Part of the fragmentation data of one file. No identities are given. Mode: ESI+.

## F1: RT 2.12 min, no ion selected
599.500,1000

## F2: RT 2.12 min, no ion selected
597.500,1000

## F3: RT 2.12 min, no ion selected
577.500,1000

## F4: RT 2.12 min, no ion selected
575.500,1000

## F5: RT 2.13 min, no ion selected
551.500,1000

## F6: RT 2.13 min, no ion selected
549.500,1000

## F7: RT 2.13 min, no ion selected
184.100,1000

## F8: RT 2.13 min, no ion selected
184.100,1000

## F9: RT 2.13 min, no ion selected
346.300,1000

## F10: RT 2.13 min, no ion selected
627.500,1000

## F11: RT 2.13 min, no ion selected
605.600,1000

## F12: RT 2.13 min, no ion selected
649.500,1000

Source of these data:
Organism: Mus musculus
Instrument: Agilent 6460 QQQ
Preparation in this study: Liver extracted with 80% methanol; condensates separated by centrifugation; fractions methanol-extracted, reconstituted in 70% acetonitrile, spiked with SPLASH LIPIDOMIX; C18 reversed-phase LC, Agilent 6460 QQQ targeted.
Sample: extract: no heat step; fraction: aqueous; treatment: MED1 low-complexity domain with 150 nM RNA; material: liver metabolite extract with MED1 condensates; method: standard dilution 1 in 20; metabolite timing: added before incubation
Title: Biomolecular condensates create phospholipid-enriched microenvironments (Part 6)
Repository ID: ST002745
